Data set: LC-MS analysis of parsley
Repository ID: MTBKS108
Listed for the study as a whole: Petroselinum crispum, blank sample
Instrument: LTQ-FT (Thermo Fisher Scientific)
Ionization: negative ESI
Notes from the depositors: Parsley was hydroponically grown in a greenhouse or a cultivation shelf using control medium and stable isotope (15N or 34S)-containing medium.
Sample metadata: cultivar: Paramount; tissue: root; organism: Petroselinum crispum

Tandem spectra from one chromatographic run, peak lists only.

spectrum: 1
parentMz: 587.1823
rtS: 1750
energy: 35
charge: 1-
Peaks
215.0292 | 1125
238.1927 | 764
247.1493 | 1299
249.1417 | 5527
281.2673 | 940
285.8268 | 1069
295.1487 | 4607
354.4233 | 853
366.9859 | 1985
398.4214 | 1272
399.3345 | 2042
427.0344 | 1359
431.3494 | 2301
447.2150 | 807
460.7090 | 3562
473.3851 | 1050
481.4111 | 765
496.3129 | 941
501.2892 | 869
503.1049 | 6187
517.9445 | 1306
527.1534 | 1819
543.2238 | 634
544.3393 | 1011
545.3623 | 10000
552.7966 | 1393
559.2022 | 1056
571.3456 | 1046

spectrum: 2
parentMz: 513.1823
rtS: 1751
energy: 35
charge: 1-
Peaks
189.1304 | 1864
231.1264 | 416
261.0147 | 495
291.1124 | 2576
351.1661 | 10000
373.1313 | 1212

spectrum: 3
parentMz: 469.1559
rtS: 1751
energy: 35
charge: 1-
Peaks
145.0147 | 4036
216.9981 | 616
247.1076 | 2678
307.1396 | 10000
341.2686 | 664
433.1870 | 4905

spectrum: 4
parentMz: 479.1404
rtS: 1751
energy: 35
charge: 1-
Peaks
363.4060 | 1067
394.1311 | 2783
413.2905 | 528
416.1028 | 355
417.3062 | 1487
433.1958 | 610
434.3118 | 10000
435.4223 | 956
436.3347 | 867
444.0777 | 464
461.4360 | 345
462.4101 | 2228

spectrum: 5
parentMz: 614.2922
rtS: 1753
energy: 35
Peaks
205.0941 | 2272
242.1360 | 4800
257.2835 | 5366
348.0815 | 1289
349.3618 | 1827
371.3648 | 3301
426.9647 | 1208
437.3591 | 5386
438.4578 | 2773
480.1620 | 3582
485.3978 | 1412
493.0612 | 4404
496.2202 | 1696
498.3202 | 7529
513.5316 | 7896
527.4310 | 1675
528.2899 | 3152
533.3410 | 3701
534.2054 | 5938
595.9285 | 10000

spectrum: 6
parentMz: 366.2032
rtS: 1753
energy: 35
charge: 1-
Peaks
159.9872 | 9390
194.9966 | 489
199.1900 | 475
204.0712 | 10000
250.1901 | 888
270.1454 | 609
302.2322 | 512
303.2681 | 761
320.2237 | 3103
321.0812 | 2019
322.2700 | 3760
323.0938 | 1559
324.3039 | 756
330.1691 | 788
338.0458 | 301
349.0627 | 1254

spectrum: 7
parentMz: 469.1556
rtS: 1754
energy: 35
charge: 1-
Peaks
145.0529 | 3574
217.0781 | 658
247.0072 | 2400
307.1457 | 10000
341.1667 | 605
423.3377 | 306
425.2219 | 400
433.2884 | 2559

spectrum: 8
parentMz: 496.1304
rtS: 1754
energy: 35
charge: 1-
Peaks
191.0191 | 961
313.2319 | 2812
315.9979 | 1136
333.1804 | 2150
337.0168 | 1829
352.3343 | 977
355.2242 | 2817
356.8835 | 657
367.2282 | 1646
379.2733 | 805
387.0212 | 1667
403.4737 | 1088
408.2896 | 3931
409.2626 | 1134
410.5031 | 1283
432.3097 | 1497
433.3322 | 5327
434.3908 | 2590
435.3902 | 1151
439.3934 | 2117
449.9004 | 2332
450.5183 | 718
452.0549 | 2405
459.2007 | 1033
468.1619 | 992
471.2351 | 671
476.3475 | 1912
478.1388 | 10000

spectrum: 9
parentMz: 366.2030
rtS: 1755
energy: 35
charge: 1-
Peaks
150.9407 | 327
160.0605 | 10000
174.9028 | 312
204.1247 | 3486
249.2333 | 530
267.2782 | 351
278.2137 | 420
279.3050 | 312
320.2929 | 1742
321.1417 | 1019
322.1048 | 746
323.0827 | 533
348.2204 | 933

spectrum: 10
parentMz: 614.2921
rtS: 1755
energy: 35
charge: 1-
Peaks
371.2981 | 2751
398.0226 | 1273
403.3105 | 483
423.1644 | 2213
435.0254 | 3252
437.1415 | 4592
438.1022 | 711
472.3148 | 2078
483.8148 | 548
485.3364 | 2573
493.3568 | 4939
513.3519 | 10000
515.9729 | 2113
521.2761 | 2170
522.4808 | 5601
524.3829 | 1788
527.2900 | 1627
552.4788 | 2922
560.3113 | 3555
568.3218 | 2510
570.5534 | 829
578.2792 | 3667
591.7116 | 767
594.0914 | 831
595.4724 | 4021
596.6292 | 687

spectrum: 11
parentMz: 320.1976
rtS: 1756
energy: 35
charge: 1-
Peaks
304.2686 | 1846
305.2176 | 10000

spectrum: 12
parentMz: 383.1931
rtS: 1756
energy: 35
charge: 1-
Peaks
125.0271 | 497
175.1729 | 385
206.1879 | 400
207.0793 | 1093
235.1646 | 519
240.9521 | 1238
243.1630 | 7378
244.1982 | 406
251.0903 | 713
285.9702 | 846
297.1571 | 1008
308.8861 | 340
318.9368 | 419
321.2312 | 460
322.2243 | 399
335.9462 | 1196
337.2072 | 10000
345.2299 | 1819
347.0226 | 462
350.8467 | 1829
357.7138 | 703
360.8786 | 637
365.1671 | 490
366.7608 | 6797

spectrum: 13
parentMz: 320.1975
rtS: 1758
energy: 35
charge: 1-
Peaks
304.2525 | 1920
305.2277 | 10000

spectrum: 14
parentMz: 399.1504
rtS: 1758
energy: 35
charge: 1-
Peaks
353.2519 | 10000

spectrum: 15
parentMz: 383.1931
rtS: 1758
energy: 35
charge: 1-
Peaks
127.9756 | 493
134.0354 | 380
176.9760 | 468
179.0205 | 439
206.0916 | 2603
207.0414 | 1598
220.9875 | 424
241.2643 | 508
242.0624 | 1389
243.1027 | 6323
267.1085 | 1781
268.1011 | 330
291.2177 | 327
295.2376 | 725
296.2482 | 475
297.1423 | 1013
305.2833 | 773
328.7947 | 1019
337.2326 | 10000
338.4128 | 958
339.3067 | 421
345.1745 | 1025
349.7601 | 656
350.7334 | 1447
355.3055 | 320
365.2632 | 1543
366.1295 | 1017
366.7913 | 4026

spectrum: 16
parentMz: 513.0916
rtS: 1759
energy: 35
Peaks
189.1165 | 2048
261.0684 | 591
291.1256 | 3098
351.1812 | 10000
373.0906 | 5342

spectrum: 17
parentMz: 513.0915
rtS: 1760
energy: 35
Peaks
189.0253 | 2224
224.9592 | 338
231.0623 | 449
261.1567 | 654
291.1071 | 3340
351.1482 | 10000
373.1024 | 5752

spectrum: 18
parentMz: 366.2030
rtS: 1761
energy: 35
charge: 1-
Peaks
159.9629 | 8550
161.0264 | 10000
205.1057 | 5068
249.1880 | 955
250.2382 | 392
264.2251 | 547
277.3173 | 397
280.0817 | 518
280.7409 | 305
282.9088 | 637
293.3555 | 314
321.1680 | 4163
322.3158 | 346
323.1902 | 1182
324.1050 | 1230
324.7442 | 847
345.1592 | 1687
349.1913 | 1616

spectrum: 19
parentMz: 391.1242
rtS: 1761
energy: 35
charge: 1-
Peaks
241.0930 | 457
248.9127 | 554
261.2022 | 407
345.0592 | 10000
347.0772 | 482
353.3109 | 739
355.0542 | 345
361.2847 | 604
373.2894 | 639

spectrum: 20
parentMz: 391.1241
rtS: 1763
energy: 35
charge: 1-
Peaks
248.9424 | 1166
305.0531 | 521
316.9272 | 426
329.3409 | 558
345.1499 | 10000
347.0474 | 577
348.2057 | 320
353.2316 | 1923
361.3292 | 986
367.8507 | 343

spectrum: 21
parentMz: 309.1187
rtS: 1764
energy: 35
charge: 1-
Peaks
100.9464 | 1385
112.9823 | 1592
114.9126 | 382
118.9224 | 919
128.0179 | 2036
129.0067 | 762
143.0570 | 944
146.9757 | 10000
148.9234 | 403
161.0657 | 359
179.0115 | 561
181.1136 | 1938
189.0720 | 1261
225.1572 | 666
263.1602 | 800
265.2266 | 326
273.0761 | 388
291.1786 | 3665

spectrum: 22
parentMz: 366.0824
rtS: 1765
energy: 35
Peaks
159.9562 | 10000
203.9742 | 5259
249.2234 | 691
320.8981 | 1348

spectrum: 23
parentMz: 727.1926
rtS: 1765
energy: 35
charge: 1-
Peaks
302.9779 | 576
321.2529 | 352
387.0433 | 922
405.1558 | 517
433.1118 | 478
581.0078 | 388
623.2516 | 1017
709.1998 | 10000

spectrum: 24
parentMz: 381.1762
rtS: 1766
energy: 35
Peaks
241.0108 | 1205
335.2615 | 10000
363.2934 | 302

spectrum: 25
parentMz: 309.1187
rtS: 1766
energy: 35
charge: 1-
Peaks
88.8941 | 355
100.9474 | 2678
112.9222 | 3804
118.9040 | 3342
127.9069 | 2520
128.9204 | 591
130.9164 | 1421
143.0730 | 2094
147.0636 | 10000
161.0344 | 1669
178.9881 | 1748
181.0261 | 2186
225.0515 | 894
263.0793 | 2374
264.9464 | 1355
271.1221 | 434
291.2353 | 2693

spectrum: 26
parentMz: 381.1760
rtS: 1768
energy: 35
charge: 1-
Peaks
189.0044 | 316
241.1077 | 791
335.1904 | 10000
363.0988 | 404

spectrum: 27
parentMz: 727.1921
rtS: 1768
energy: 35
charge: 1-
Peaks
321.1063 | 807
387.0912 | 318
405.0036 | 462
581.1458 | 363
623.3676 | 1398
708.4821 | 518
709.2766 | 10000

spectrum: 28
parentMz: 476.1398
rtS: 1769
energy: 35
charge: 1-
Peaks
135.0358 | 439
160.9024 | 685
163.0641 | 1869
165.0798 | 369
180.9894 | 5874
217.9485 | 326
223.1247 | 1598
254.1301 | 391
306.1294 | 370
325.1420 | 574
326.1409 | 511
343.2193 | 5283
344.1258 | 1028
430.0331 | 10000
431.2036 | 997
432.1881 | 1793
457.2959 | 1417
458.2210 | 972

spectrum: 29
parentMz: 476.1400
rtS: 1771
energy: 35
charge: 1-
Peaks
163.0462 | 3274
180.9757 | 9126
182.0376 | 789
205.1043 | 448
218.2150 | 707
223.1105 | 1257
235.1568 | 303
236.8034 | 331
247.1598 | 415
277.0847 | 361
305.9998 | 663
314.1251 | 310
325.1906 | 969
326.0682 | 553
343.1475 | 10000
344.2659 | 1472
371.1225 | 536
375.1607 | 414
396.2753 | 397
430.1464 | 6953
431.3684 | 1323
432.2744 | 1058
439.1902 | 330
453.6516 | 868
457.2294 | 3152
458.2028 | 956

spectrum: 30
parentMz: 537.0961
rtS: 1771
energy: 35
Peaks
197.9862 | 649
254.0657 | 1032
272.2490 | 378
286.1676 | 362
288.2405 | 442
323.1960 | 341
341.2196 | 1860
355.0967 | 372
373.2365 | 1995
375.1005 | 392
384.2589 | 949
396.1721 | 519
407.1021 | 2822
416.2151 | 426
427.0198 | 381
434.2639 | 437
436.2625 | 436
450.1005 | 598
452.7144 | 441
453.3163 | 3489
462.0240 | 717
471.2626 | 10000
475.1591 | 496
485.1951 | 1760
493.1599 | 428
501.2115 | 487
503.2130 | 6846
519.1843 | 8110

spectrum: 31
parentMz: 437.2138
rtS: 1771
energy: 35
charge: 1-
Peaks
218.0754 | 10000
419.1982 | 375

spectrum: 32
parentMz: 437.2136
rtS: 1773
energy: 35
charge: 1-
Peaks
218.1144 | 10000

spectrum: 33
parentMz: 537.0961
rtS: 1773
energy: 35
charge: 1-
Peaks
198.0198 | 426
232.0344 | 573
254.1037 | 1404
263.9289 | 453
272.1664 | 573
320.0071 | 541
323.0946 | 640
327.0596 | 401
341.1153 | 1632
373.2131 | 2476
384.2747 | 549
396.1263 | 718
407.1358 | 3081
427.3027 | 370
434.2136 | 453
435.4222 | 430
436.2991 | 960
441.2173 | 468
451.9954 | 447
453.2366 | 4939
462.1373 | 1750
471.2928 | 10000
485.2552 | 1727
491.2342 | 442
493.1141 | 886
501.2864 | 565
503.1995 | 8872
519.2341 | 7017

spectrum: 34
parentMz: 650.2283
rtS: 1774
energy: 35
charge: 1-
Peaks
218.0917 | 1820
429.9417 | 498
431.2040 | 10000

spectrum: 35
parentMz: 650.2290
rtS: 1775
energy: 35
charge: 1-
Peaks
218.0946 | 1936
431.2189 | 10000

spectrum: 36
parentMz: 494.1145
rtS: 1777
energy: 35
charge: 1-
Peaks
285.2144 | 426
431.2090 | 10000
447.9736 | 350
450.2967 | 439

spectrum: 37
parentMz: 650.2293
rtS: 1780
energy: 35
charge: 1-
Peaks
218.1854 | 1777
219.1841 | 1015
431.1819 | 5605
432.2566 | 10000

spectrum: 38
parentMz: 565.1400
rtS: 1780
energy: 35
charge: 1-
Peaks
194.9282 | 596
225.2139 | 765
305.1949 | 683
323.0215 | 10000
332.2991 | 500
357.2228 | 6904
365.9133 | 545
399.3622 | 1182
403.2816 | 648
409.2537 | 1235
419.4819 | 2585
430.8616 | 596
431.4752 | 1118
433.2892 | 777
453.4301 | 1236
469.3370 | 1126
475.3220 | 1165
478.4285 | 1261
504.5669 | 1442
506.2745 | 1886
507.3123 | 1151
517.1195 | 466
519.5724 | 2069
529.0640 | 724
530.0011 | 3118
531.2702 | 970
542.8251 | 872
547.0840 | 1407

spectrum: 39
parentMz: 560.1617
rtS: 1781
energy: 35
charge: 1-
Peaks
431.2637 | 10000
516.3569 | 457

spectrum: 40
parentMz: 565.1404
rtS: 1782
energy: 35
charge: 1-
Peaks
186.9992 | 1473
193.0244 | 656
275.9568 | 701
323.1437 | 5239
331.1310 | 1018
337.2320 | 2839
357.1842 | 10000
371.3814 | 2467
386.1646 | 1307
392.1851 | 1107
403.0942 | 716
413.2552 | 716
413.9249 | 2374
427.5044 | 613
431.3157 | 695
443.2839 | 599
444.1793 | 1926
450.3859 | 878
465.0057 | 1021
473.2704 | 733
474.1124 | 861
475.4481 | 684
481.3886 | 771
518.2807 | 1472
519.0440 | 1031
521.4633 | 877
529.2241 | 760
547.2662 | 4333

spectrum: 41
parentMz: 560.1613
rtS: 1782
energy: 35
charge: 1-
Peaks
431.2549 | 10000
516.2618 | 402

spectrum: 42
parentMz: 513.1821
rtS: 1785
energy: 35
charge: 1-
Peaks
189.0919 | 2494
225.0807 | 387
231.0663 | 417
261.1699 | 459
291.2269 | 2081
333.1468 | 307
341.2336 | 543
351.1470 | 10000
373.1708 | 6924
495.2948 | 557

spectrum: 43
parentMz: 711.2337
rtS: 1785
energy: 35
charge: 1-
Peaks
279.2397 | 9141
431.2322 | 10000
523.9750 | 329
615.5624 | 310
633.3616 | 622
693.3942 | 840

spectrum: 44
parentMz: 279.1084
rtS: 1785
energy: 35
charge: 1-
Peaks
88.8749 | 464
100.9563 | 787
112.9145 | 762
116.9405 | 10000
118.8945 | 743
142.9479 | 391
159.0250 | 458
178.9271 | 431

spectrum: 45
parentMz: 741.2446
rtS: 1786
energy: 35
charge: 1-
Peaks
309.2215 | 10000
522.1623 | 392
723.0591 | 742

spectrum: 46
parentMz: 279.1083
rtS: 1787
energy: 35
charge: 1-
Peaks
88.9237 | 549
99.0496 | 311
101.0131 | 674
112.9930 | 579
116.9591 | 10000
118.9901 | 605
143.0712 | 504
159.0700 | 310
179.0382 | 491

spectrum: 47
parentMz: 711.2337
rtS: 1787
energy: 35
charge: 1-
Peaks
279.1840 | 10000
431.1737 | 6553
693.1356 | 348

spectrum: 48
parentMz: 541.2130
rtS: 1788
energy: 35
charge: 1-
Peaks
199.0739 | 329
225.1455 | 798
255.0065 | 447
269.1004 | 344
273.1055 | 737
326.1609 | 484
335.1940 | 431
343.1832 | 2316
361.2321 | 10000
379.2722 | 3896
420.6776 | 488
435.4673 | 399
495.3463 | 5327
497.3662 | 635
523.1331 | 1743

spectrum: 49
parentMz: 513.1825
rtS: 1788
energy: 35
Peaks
189.1308 | 2798
225.0503 | 539
260.9383 | 715
291.0684 | 2717
333.1613 | 356
341.2224 | 1704
351.2611 | 10000
373.1068 | 9355
374.0526 | 368
467.4244 | 453
495.2101 | 1014

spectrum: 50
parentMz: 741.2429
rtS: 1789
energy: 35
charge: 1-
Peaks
309.2371 | 10000
435.1255 | 486
449.9985 | 330
460.0592 | 317
484.1876 | 434
522.4616 | 325
569.0925 | 347
636.2393 | 554
723.2908 | 580

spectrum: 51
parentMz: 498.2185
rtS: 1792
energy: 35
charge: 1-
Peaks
160.0408 | 997
218.0822 | 1274
279.1107 | 10000
337.0024 | 364
